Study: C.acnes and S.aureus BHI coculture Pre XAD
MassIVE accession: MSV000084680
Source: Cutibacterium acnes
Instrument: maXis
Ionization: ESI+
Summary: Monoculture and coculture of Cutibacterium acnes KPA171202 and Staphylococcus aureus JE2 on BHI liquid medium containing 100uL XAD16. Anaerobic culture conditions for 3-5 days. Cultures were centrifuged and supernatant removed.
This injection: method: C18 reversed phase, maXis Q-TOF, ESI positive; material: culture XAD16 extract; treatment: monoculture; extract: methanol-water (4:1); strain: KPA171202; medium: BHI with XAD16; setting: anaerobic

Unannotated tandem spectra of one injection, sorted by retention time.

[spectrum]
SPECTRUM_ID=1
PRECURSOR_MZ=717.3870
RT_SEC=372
m/z  I(rel) %
682.3912  5
607.3437  13
584.3257  13
583.3239  42
555.3318  5
509.2794  10
508.2759  39
480.2819  10
472.2903  5
455.2649  12
410.2119  9
409.2065  40
381.2118  17
342.1809  10
310.1392  12
268.2020  4
246.1154  11
245.1134  100
244.1305  4
229.1552  7
197.1279  6
169.1331  11

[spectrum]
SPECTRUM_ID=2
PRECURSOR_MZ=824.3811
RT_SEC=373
m/z  I(rel) %
648.3032  6
647.3032  14
563.2168  13
562.2158  40
535.2267  7
534.2203  24
516.2104  9
492.1805  18
491.1784  50
487.1803  6
473.1652  14
441.2548  16
440.2518  57
376.1511  12
358.1395  6
288.1197  12
275.1038  6
230.1582  11
229.1542  100
217.0823  11
213.0898  6
212.1028  19

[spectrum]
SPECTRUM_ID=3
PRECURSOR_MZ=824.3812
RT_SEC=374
m/z  I(rel) %
648.3007  7
647.3026  15
562.2141  32
535.2230  8
534.2177  25
516.2066  7
492.1786  20
491.1758  56
473.1646  17
445.1725  6
441.2512  8
440.2483  53
376.1510  11
358.1368  7
288.1196  11
275.1003  11
274.0902  5
247.1064  5
230.1574  14
229.1543  100
217.0811  11
212.1017  20

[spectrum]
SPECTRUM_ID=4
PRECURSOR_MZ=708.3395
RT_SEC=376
m/z  I(rel) %
647.3050  14
638.3483  9
583.3268  17
534.2222  18
455.2686  9
452.1815  11
440.2491  23
342.1795  11
331.1263  11
330.1278  18
302.1418  8
259.0911  18
254.1471  11
245.1136  51
242.0805  10
241.0815  48
230.1568  10
230.1089  11
229.1558  100
226.1554  18
212.1032  20
148.0614  8

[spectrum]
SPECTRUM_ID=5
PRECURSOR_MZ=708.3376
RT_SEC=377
m/z  I(rel) %
647.3021  12
583.3278  13
534.2158  22
516.2048  8
455.2621  6
452.1835  8
441.2515  8
440.2501  32
342.1796  8
331.1360  7
330.1301  36
308.1975  6
302.1326  9
259.0909  20
245.1138  50
241.0809  53
230.1558  16
229.1548  100
226.1541  10
212.1018  20
177.1120  6
126.0538  7

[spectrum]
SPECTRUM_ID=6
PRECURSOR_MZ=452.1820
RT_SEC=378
m/z  I(rel) %
452.1843  67
393.1944  4
387.1435  4
341.0962  7
340.0997  17
339.0985  100
294.1796  5
251.1383  14
250.0892  5
242.0444  14
233.1492  6
231.0828  4
229.1547  6
211.1812  5
197.0374  5
196.0395  11
191.1310  6
188.0677  5
172.0991  4
155.0797  5
138.0520  11
132.1022  5

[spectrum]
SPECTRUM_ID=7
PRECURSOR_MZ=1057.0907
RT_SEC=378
m/z  I(rel) %
926.5189  4
926.4722  6
829.4369  5
828.4261  18
827.4294  35
665.2563  5
665.2194  5
588.2949  6
584.3176  13
583.3174  26
486.2568  5
455.2632  7
440.2599  6
412.1812  5
373.1689  8
345.1847  4
344.1813  10
246.1142  9
245.1110  100
244.1245  7
229.1574  10
217.1322  5

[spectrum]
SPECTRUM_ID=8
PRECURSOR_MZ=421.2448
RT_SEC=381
m/z  I(rel) %
216.1427  5
215.1396  31
208.1154  14
207.1137  100
179.1178  27
152.1270  6
151.1232  54

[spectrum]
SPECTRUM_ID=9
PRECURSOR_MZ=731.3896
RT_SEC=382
m/z  I(rel) %
635.3494  17
584.3260  21
583.3210  37
537.2742  13
536.2709  37
455.2698  20
440.2427  14
437.2023  21
409.2088  17
344.1818  24
342.1828  12
338.1333  13
296.1958  14
246.1147  16
245.1119  100
229.1542  68
227.1037  18
212.1000  10
200.1402  11
199.1038  10
177.1122  10
169.1311  12

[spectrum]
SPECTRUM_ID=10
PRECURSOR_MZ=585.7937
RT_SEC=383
m/z  I(rel) %
558.0125  12
365.2155  25
360.1728  8
337.2205  25
326.2089  27
289.1562  16
263.1386  8
261.1594  9
260.1204  8
245.1265  13
236.1388  18
231.1185  13
230.1125  100
229.1547  23
219.1143  8
217.1336  15
213.0847  16
211.1432  14
183.1486  18
155.0816  9
136.0768  14
133.0866  8

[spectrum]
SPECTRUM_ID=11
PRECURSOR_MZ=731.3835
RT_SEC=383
m/z  I(rel) %
584.3251  11
583.3188  34
536.2703  23
508.2732  10
455.2626  21
437.2022  33
428.2064  11
409.2115  17
406.1917  15
344.1785  27
342.1794  11
338.1342  14
326.2043  10
246.1161  8
245.1132  100
244.1249  9
230.1135  15
229.1530  49
227.1054  11
217.1301  11
169.1345  20
133.0879  11

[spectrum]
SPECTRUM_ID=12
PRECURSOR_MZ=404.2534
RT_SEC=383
m/z  I(rel) %
308.1289  18
307.1282  100
305.1835  9
248.1339  10
246.1661  8
245.1646  19
243.1256  13
211.1777  53
203.1131  13
199.0841  7
193.0592  11
174.1287  15
147.0964  15
146.0970  80
140.0686  8
136.0702  12
130.0666  14
129.1035  12
120.0826  7
118.0610  10
112.1138  31
98.0962  47

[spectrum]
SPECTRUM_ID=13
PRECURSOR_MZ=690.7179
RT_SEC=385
m/z  I(rel) %
638.3415  10
584.3239  13
583.3250  22
534.2195  8
455.2606  9
441.2553  7
440.2472  11
427.2678  8
406.1947  14
355.1664  6
342.1831  11
298.1026  10
246.1158  9
245.1124  100
244.1309  9
230.1573  11
229.1535  54
227.0667  29
217.1342  7
212.1036  10
183.1129  8
133.0846  6

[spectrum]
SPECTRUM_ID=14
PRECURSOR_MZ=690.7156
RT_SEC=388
m/z  I(rel) %
638.3538  17
584.3273  12
583.3259  33
534.2199  17
455.2667  20
440.2478  14
406.1947  46
342.1802  19
310.1716  10
309.1411  11
298.1002  11
246.1128  15
245.1135  97
230.1553  17
229.1540  100
227.0657  26
212.1032  15
211.1450  12
195.1216  10
177.1111  11
133.0865  36
120.0802  10

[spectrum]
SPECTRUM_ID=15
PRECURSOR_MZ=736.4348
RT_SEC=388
m/z  I(rel) %
407.1978  20
406.1942  100
344.1772  3
307.1270  16
283.1100  3
255.1188  4
245.1291  5
244.1311  12
230.1180  5
229.1547  10
213.1165  4
201.1259  3
177.1122  5
133.0866  5
129.0916  3

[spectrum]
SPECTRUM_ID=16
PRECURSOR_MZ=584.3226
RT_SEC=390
m/z  I(rel) %
584.3146  21
558.0228  24
472.2823  22
455.2709  27
356.1673  27
344.1820  61
342.1820  35
326.2041  24
260.1177  25
259.1200  100
245.1286  28
244.1294  19
231.1240  90
229.1544  53
227.1038  64
211.1454  98
199.1033  21
191.1286  22
183.1494  94
177.1124  25
133.0849  31
116.0715  22

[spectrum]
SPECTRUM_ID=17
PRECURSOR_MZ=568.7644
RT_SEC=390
m/z  I(rel) %
496.2698  13
429.2313  13
398.2135  12
397.2046  54
369.2087  25
330.1653  12
312.1542  35
285.1222  19
284.1244  63
266.1478  17
231.0990  16
230.1135  19
229.1165  14
215.1356  23
214.1181  22
201.1234  43
187.1239  13
186.1223  100
177.1126  12
169.0963  14
155.0814  19
133.0868  21

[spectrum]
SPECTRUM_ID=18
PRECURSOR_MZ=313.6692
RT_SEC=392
m/z  I(rel) %
301.1262  14
274.1371  21
273.1341  100
267.1562  3
231.1192  4
231.0846  4
207.0591  5
206.0552  34
205.0715  7
194.1065  3
186.0902  3
179.0589  3
178.0591  9
120.0811  5
116.0730  8

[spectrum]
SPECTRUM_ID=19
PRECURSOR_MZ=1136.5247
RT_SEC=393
m/z  I(rel) %
1039.5505  22
1038.5549  23
924.4048  44
923.4193  100
838.4615  19
826.4534  21
825.4227  44
709.3889  21
648.2865  18
641.2371  16
625.3292  17
611.3221  16
610.3236  21
527.2202  21
496.2814  38
428.1386  14
398.2064  19
397.2125  42
344.1876  19
284.1255  34
229.1623  16
186.1241  20

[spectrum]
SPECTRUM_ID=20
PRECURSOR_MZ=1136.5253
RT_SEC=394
m/z  I(rel) %
1136.5205  100
1038.5594  33
924.4218  64
923.4095  92
907.4372  16
826.4479  23
826.4208  23
825.4311  50
709.3893  32
694.3501  12
640.3074  14
625.3177  17
610.3188  29
583.3246  15
497.3036  12
496.2856  24
397.2050  46
369.2026  14
344.1779  18
285.1207  19
284.1246  28
213.1247  15

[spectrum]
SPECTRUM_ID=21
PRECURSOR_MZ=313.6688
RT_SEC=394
m/z  I(rel) %
302.1417  3
301.1251  14
274.1304  10
273.1328  100
211.1486  5
206.0546  27
205.0697  4
188.0415  6
178.0595  15
156.1004  4
116.0695  9

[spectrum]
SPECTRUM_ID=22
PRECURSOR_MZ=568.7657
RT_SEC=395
m/z  I(rel) %
496.2735  15
468.2787  8
429.2343  7
398.2078  8
397.2051  37
369.2129  16
330.1660  11
312.1545  31
300.1534  7
285.1257  10
284.1239  57
266.1476  8
230.1121  6
214.1169  18
201.1221  30
187.1280  11
186.1226  100
169.0965  13
155.0816  7
141.1016  14
133.0851  8
127.0840  9

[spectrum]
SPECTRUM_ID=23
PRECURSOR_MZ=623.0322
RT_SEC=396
m/z  I(rel) %
623.0265  100
558.0118  33
541.0073  10
540.0017  88
477.9864  37
475.9902  20
457.9786  7
455.9876  18
415.9691  14
413.9761  13
393.9678  20
353.9542  4
351.9615  6
331.9523  10
301.1270  9
289.9442  6
287.9482  4
273.1329  15
229.1546  5
211.1432  8
183.1492  12
125.9921  5

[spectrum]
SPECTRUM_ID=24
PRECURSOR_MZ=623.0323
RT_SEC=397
m/z  I(rel) %
623.0297  100
558.0131  32
541.0074  10
540.0037  97
478.9838  5
477.9864  38
475.9912  21
457.9800  6
455.9868  18
415.9699  15
413.9763  11
395.9674  4
393.9691  17
353.9537  4
351.9569  8
331.9518  10
329.9576  4
301.1285  6
289.9397  6
273.1339  13
211.1425  6
183.1490  9

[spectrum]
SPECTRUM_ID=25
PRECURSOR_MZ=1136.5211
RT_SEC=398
m/z  I(rel) %
1136.5234  100
1039.5398  19
1038.5472  22
925.4288  18
924.4174  39
923.4117  84
827.4252  8
826.4366  25
825.4398  53
710.3962  12
709.3917  24
640.2990  10
625.3175  16
611.3334  8
610.3178  18
496.2787  39
428.1424  8
397.2103  42
369.2140  9
284.1216  29
245.1113  10
214.1186  8

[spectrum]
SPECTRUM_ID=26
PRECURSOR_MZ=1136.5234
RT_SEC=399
m/z  I(rel) %
1136.5250  100
1039.5382  12
1038.5465  23
925.4299  10
924.4149  57
923.4111  96
838.4229  11
827.4369  10
826.4344  27
825.4364  65
710.3914  13
709.3864  41
694.3340  10
625.3156  23
610.3213  35
497.2806  12
497.2371  15
496.2780  42
397.2061  47
369.2117  9
311.1714  9
284.1264  26

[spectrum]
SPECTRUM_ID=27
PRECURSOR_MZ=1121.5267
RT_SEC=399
m/z  I(rel) %
1121.5345  100
1119.4519  2
1105.5165  4
1104.5096  11
926.4968  5
781.4638  5
648.3316  2
616.2954  2
596.3356  3
595.3310  6
594.3278  11
583.3268  5
489.2513  2
366.2253  4
365.2166  3
344.1839  4
341.1826  3
337.2252  3
252.1368  2
245.1124  7
244.1287  4
230.1132  4

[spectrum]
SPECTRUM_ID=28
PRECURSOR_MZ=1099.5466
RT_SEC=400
m/z  I(rel) %
871.4439  4
870.4313  4
597.3195  4
596.3279  8
595.3297  27
594.3237  100
577.3061  6
506.2264  9
440.2452  6
366.2186  15
365.2187  72
360.1602  4
359.1655  12
344.1869  5
338.2267  10
337.2245  44
326.2089  4
252.1349  6
244.1282  5
231.1139  6
230.1142  37
183.1494  8

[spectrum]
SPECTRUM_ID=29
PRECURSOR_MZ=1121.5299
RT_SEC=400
m/z  I(rel) %
1121.5264  100
1105.5092  7
1104.5021  10
927.5034  6
926.5243  5
782.4786  4
781.4592  6
673.3639  4
610.3141  4
595.3331  6
594.3309  12
584.3349  7
583.3199  12
383.2392  4
365.2160  8
344.1763  8
245.1173  10
244.1334  7
236.1468  6
231.1181  5
230.1078  5
215.1418  5

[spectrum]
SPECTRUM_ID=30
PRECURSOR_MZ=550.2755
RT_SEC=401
m/z  I(rel) %
465.2668  10
369.1383  8
365.2190  22
359.1663  23
338.2230  12
337.2220  39
268.1646  11
252.1371  13
245.1352  8
244.0895  8
231.1169  9
230.1140  100
229.1575  22
221.1397  11
217.1316  8
213.1082  10
191.1237  11
183.1490  34
177.1123  39
155.0800  20
133.0849  63
124.0795  10

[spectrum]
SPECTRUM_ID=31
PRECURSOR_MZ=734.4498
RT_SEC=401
m/z  I(rel) %
491.3188  23
441.2515  10
440.2445  29
357.1430  9
344.1755  20
326.2072  9
295.1989  45
245.1304  19
244.1288  100
235.1552  10
229.1546  29
227.1025  9
221.1374  9
213.1218  11
191.1273  12
180.1026  9
177.1109  31
173.1173  17
154.1236  16
133.0848  38
131.1027  9
129.0895  9

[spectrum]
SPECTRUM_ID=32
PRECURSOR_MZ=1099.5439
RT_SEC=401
m/z  I(rel) %
870.4465  11
596.3132  14
595.3273  24
594.3203  100
583.3063  13
506.2189  11
455.2631  13
366.2238  10
365.2179  89
359.1609  15
344.1818  15
342.1952  8
337.2211  49
252.1367  15
245.1166  13
245.0920  8
244.1271  8
231.1160  10
230.1137  32
229.1574  10
217.1329  9
183.1508  9

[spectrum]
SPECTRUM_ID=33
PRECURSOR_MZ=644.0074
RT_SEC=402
m/z  I(rel) %
611.3604  15
407.2210  15
337.2260  23
263.1432  24
245.1149  15
244.1278  16
230.1116  32
229.1597  39
219.1205  13
213.0872  22
211.1471  28
199.0956  22
191.1277  27
177.1131  88
173.1206  26
151.0959  13
147.0995  21
147.0713  14
133.0871  100
132.1058  17
129.0906  24
116.0723  18

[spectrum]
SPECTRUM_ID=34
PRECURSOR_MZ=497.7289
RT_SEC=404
m/z  I(rel) %
488.1772  9
478.1974  14
461.1668  13
391.1624  13
359.1163  39
346.1447  10
342.0975  14
279.1340  17
261.1225  19
248.0863  23
245.0947  10
244.0910  20
233.1268  45
231.0639  10
211.1413  12
198.0876  12
185.0576  13
177.1099  14
147.0772  11
136.0763  50
133.0853  11
116.0700  100

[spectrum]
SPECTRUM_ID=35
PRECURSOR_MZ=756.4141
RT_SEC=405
m/z  I(rel) %
588.2982  11
490.1558  22
383.2276  13
375.1331  11
345.1825  15
344.1801  100
326.1676  11
286.1400  10
267.1340  19
247.0726  18
244.1281  9
244.1012  11
230.1171  12
229.1540  19
229.1189  20
227.1031  22
219.0822  12
201.1207  14
200.0994  12
177.1125  11
176.0377  14
133.0864  23

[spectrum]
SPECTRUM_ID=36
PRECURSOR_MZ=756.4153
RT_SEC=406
m/z  I(rel) %
588.3008  11
490.1617  25
472.1492  10
414.2001  11
375.1340  11
345.1864  16
344.1801  100
284.1546  13
267.1341  14
264.1010  22
247.0735  21
245.1141  10
244.0946  12
230.1143  11
229.1528  17
229.1177  20
227.1021  20
201.1211  9
199.1043  8
177.1111  13
176.0362  22
129.1017  8

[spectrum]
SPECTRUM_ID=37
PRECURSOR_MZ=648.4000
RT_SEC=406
m/z  I(rel) %
327.2050  7
326.2019  7
310.1848  7
309.1786  21
244.1294  100
235.1509  8
230.1116  12
229.1552  11
224.1305  7
221.1374  11
215.1399  6
202.1147  7
199.0937  8
195.1223  7
191.1253  8
177.1123  46
175.1039  7
147.1000  10
147.0751  7
146.0939  6
133.0851  49
117.0894  8

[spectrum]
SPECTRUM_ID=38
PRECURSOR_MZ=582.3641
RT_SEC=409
m/z  I(rel) %
553.3168  13
283.1732  14
263.1434  15
239.1433  12
235.1485  14
229.1553  18
221.1355  15
213.1064  21
199.0951  20
191.1291  13
188.1022  12
187.1130  15
186.1228  24
177.1122  87
173.1179  18
147.1030  29
146.0943  14
134.0899  12
133.0849  100
131.0858  15
129.0877  17
102.0680  13

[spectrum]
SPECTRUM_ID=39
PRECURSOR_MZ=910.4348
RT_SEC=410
m/z  I(rel) %
910.4300  100
908.4481  1
799.3925  1
799.3507  1
798.3524  7
797.3455  10
649.3400  2
583.3408  1
536.2507  1
428.2354  1
428.2064  1
405.2089  3
384.2331  1
383.2291  2
344.1801  1
299.1415  1
230.1086  2
229.1511  3
226.1170  1
197.1273  1
183.1539  1
130.0502  1

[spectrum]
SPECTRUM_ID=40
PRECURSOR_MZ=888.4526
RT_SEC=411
m/z  I(rel) %
506.2222  9
384.2315  18
383.2279  100
365.2141  5
360.1612  8
359.1587  32
344.1809  10
337.2316  3
286.1741  16
270.1454  5
252.1312  3
230.1548  9
230.1138  3
229.1540  62
227.1018  4
155.0818  6

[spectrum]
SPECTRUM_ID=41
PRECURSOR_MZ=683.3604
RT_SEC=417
m/z  I(rel) %
355.1822  7
327.1906  6
245.1222  3
231.1171  13
230.1129  100
229.1541  5
213.0872  13
177.1113  4
133.0838  4
133.0634  4

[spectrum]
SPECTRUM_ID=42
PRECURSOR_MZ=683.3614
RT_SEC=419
m/z  I(rel) %
355.1861  9
329.1808  4
327.1894  6
231.1159  11
230.1132  100
213.0854  7
199.0938  3
191.1279  5
177.1113  6
133.0869  11
133.0623  4

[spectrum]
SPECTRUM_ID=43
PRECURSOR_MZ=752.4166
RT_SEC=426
m/z  I(rel) %
475.1617  50
474.1653  93
457.1461  35
456.1534  39
359.1353  34
315.1325  42
298.1061  35
284.1613  45
248.1060  57
244.1279  40
244.0943  63
231.0796  100
230.1185  38
229.1181  46
227.1747  33
221.1392  40
201.1226  47
200.1038  39
191.1250  29
177.1104  54
133.0854  74
129.1009  31

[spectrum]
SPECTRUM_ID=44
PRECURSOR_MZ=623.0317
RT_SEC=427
m/z  I(rel) %
623.0330  100
559.0142  5
558.0168  32
541.0099  13
540.0064  94
478.9843  5
477.9893  35
475.9930  25
457.9808  5
455.9885  17
416.9637  4
415.9727  15
413.9762  13
395.9659  4
393.9710  19
371.9670  4
353.9547  5
351.9598  8
331.9521  9
291.9404  3
289.9461  6
133.0860  4

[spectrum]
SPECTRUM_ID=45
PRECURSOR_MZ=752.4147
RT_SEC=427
m/z  I(rel) %
587.2510  21
475.1653  29
474.1638  71
457.1372  27
456.1528  36
359.1310  30
357.1777  22
315.1289  29
298.1003  38
284.1598  25
248.1064  55
244.0937  54
231.0797  100
229.1162  41
201.1215  49
200.1022  37
191.1258  21
177.1132  33
175.0943  21
147.1096  22
133.0848  48
129.1017  24

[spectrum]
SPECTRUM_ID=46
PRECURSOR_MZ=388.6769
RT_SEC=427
m/z  I(rel) %
383.1947  4
366.1665  5
340.1460  11
284.1241  5
277.1462  6
226.1265  5
225.1243  22
213.0903  4
212.1048  4
204.1030  7
203.1015  100
198.1345  7
197.1277  73
188.0700  4
187.0678  6
185.0912  11
174.0597  4
159.0754  19
141.0636  12
137.0760  4
136.0749  59
132.1013  5

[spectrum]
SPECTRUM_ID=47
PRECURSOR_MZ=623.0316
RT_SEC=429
m/z  I(rel) %
623.0307  100
559.0233  4
558.0184  29
541.0088  12
540.0069  91
478.9894  6
477.9899  36
475.9925  17
457.9850  5
455.9877  17
415.9721  10
413.9793  13
393.9724  20
373.9664  4
351.9597  7
333.9502  3
331.9546  11
291.9395  5
290.9274  4
289.9425  6
287.9466  4

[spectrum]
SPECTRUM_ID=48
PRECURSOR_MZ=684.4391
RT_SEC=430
m/z  I(rel) %
493.2835  12
440.2457  12
253.1577  11
235.1539  22
230.1101  28
229.1534  36
224.1386  13
221.1386  24
191.1283  33
189.1114  14
178.1128  13
177.1139  46
173.1188  30
151.0869  16
147.1008  28
146.0950  12
134.0891  12
133.0865  100
131.0872  20
129.0943  22
103.0762  16
101.0596  21

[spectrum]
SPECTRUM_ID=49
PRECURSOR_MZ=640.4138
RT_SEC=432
m/z  I(rel) %
416.1837  8
361.1938  27
360.1944  100
281.1859  21
264.1405  8
263.1401  30
253.1918  14
249.1709  7
245.1146  10
243.1200  8
235.1565  8
229.1526  12
221.1422  8
191.1294  14
182.1161  18
177.1132  28
173.1208  9
171.1025  6
154.1217  12
147.1018  16
133.0872  54
129.0898  14

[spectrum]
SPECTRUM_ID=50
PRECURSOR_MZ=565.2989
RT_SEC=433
m/z  I(rel) %
559.2825  10
469.2481  10
468.2419  28
446.2036  11
339.2036  12
335.1805  8
244.1251  5
231.1194  8
230.1135  100
227.1200  5
226.1182  42
221.0910  27
217.1270  6
213.0868  17
198.1241  6
194.0975  8
193.0965  84
191.1269  8
177.1118  14
147.1024  10
133.0867  28
133.0614  7

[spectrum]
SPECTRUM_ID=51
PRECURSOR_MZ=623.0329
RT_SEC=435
m/z  I(rel) %
623.0321  100
559.0173  5
558.0159  35
541.0103  12
540.0067  98
478.9871  6
477.9893  39
475.9932  26
457.9874  8
455.9896  22
415.9725  14
413.9761  19
395.9648  5
393.9704  25
353.9539  5
351.9618  9
331.9547  10
290.9279  7
289.9426  9
287.9496  6
269.9383  5
133.0857  5

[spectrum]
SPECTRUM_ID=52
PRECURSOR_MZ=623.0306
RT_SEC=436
m/z  I(rel) %
623.0292  87
558.0120  34
541.0085  13
540.0045  100
477.9865  43
475.9923  22
457.9819  9
455.9868  18
415.9712  13
413.9755  16
395.9663  5
393.9703  20
353.9557  6
351.9591  9
333.9467  4
331.9521  13
329.9589  5
291.9398  5
290.9279  6
289.9436  6
287.9483  5
269.9351  5

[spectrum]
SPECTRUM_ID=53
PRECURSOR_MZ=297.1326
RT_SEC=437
m/z  I(rel) %
295.1290  3
285.0270  3
236.1440  5
208.1150  4
184.0738  6
179.0798  8
146.0598  6
134.0689  11
133.0648  100
130.0684  4
125.0963  3
123.0802  12
112.0337  4
111.0813  4
110.0989  4
105.0704  7
99.0783  3

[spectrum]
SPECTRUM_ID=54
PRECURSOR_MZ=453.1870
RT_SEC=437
m/z  I(rel) %
453.1897  100
451.1758  5
450.2322  6
322.1381  6
319.1222  10
259.1819  10
255.1198  5
245.1289  6
213.0877  5
213.0613  5
199.0873  5
195.0744  7
194.1110  5
193.1026  14
190.1555  5
188.1461  7
177.0624  7
148.0559  5
146.0951  19
123.1151  7
120.0795  11
102.0496  6

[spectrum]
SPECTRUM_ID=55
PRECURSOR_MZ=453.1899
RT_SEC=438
m/z  I(rel) %
453.1892  100
451.2512  6
450.3615  5
397.1741  7
367.1423  5
336.1572  6
328.1880  6
324.1589  6
319.1093  12
307.2029  5
280.1377  5
275.1037  8
231.1456  6
225.0978  5
198.0916  5
194.1056  7
193.0974  13
188.1414  7
146.0978  12
133.0871  12
133.0627  6
97.0696  5

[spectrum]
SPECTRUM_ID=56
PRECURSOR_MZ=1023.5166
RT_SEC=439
m/z  I(rel) %
1023.5201  100
911.4606  5
910.4337  5
827.4344  3
781.4756  4
724.4075  2
591.3165  3
583.3319  4
504.2486  2
455.2796  2
428.2025  4
412.2182  2
383.2274  7
373.1574  3
360.1876  2
345.1850  3
344.1812  4
342.1871  3
317.1162  2
245.1126  6
244.1316  3
230.1138  4

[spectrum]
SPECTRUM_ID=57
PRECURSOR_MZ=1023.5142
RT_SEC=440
m/z  I(rel) %
1023.5167  100
910.4449  6
827.4178  6
807.3279  4
794.4276  4
677.3359  4
649.3307  4
620.2276  4
585.3060  4
583.3226  5
455.2595  4
383.2311  7
373.1671  5
360.1933  4
356.1582  4
326.2083  5
245.1163  4
229.1586  9
217.1176  5
204.0923  6
197.1310  4
171.1044  4

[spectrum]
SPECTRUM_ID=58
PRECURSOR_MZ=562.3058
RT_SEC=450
m/z  I(rel) %
539.2844  14
486.2693  18
472.2840  19
455.2605  16
392.2162  33
358.2085  36
344.1808  41
342.1812  16
326.1731  12
314.1869  13
295.1636  50
261.1678  13
245.1276  45
242.1463  13
229.1538  100
229.1163  15
227.1028  38
217.1313  36
199.1064  49
177.1108  18
133.0839  18
120.0798  16

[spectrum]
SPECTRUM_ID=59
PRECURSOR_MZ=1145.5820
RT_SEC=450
m/z  I(rel) %
1145.5822  100
1046.5131  3
852.4807  3
794.3182  3
717.2863  3
667.2753  3
660.2807  3
639.3680  3
585.3242  3
583.3130  3
390.2248  3
373.2032  3
356.1688  3
344.1853  4
326.1161  3
314.1865  3
308.1930  3
244.1301  5
229.1535  9
229.0582  3
176.0733  3
141.0681  3

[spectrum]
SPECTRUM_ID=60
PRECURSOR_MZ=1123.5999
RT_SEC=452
m/z  I(rel) %
781.4439  15
780.4344  27
653.3765  29
652.3715  71
584.3394  12
583.3253  54
540.2906  44
539.2883  100
512.2881  11
511.2958  41
472.2383  37
455.2620  12
455.2246  13
454.2274  14
393.2248  12
392.2184  54
345.1862  14
344.1803  83
314.1831  13
296.1724  12
295.1652  72
227.1012  11
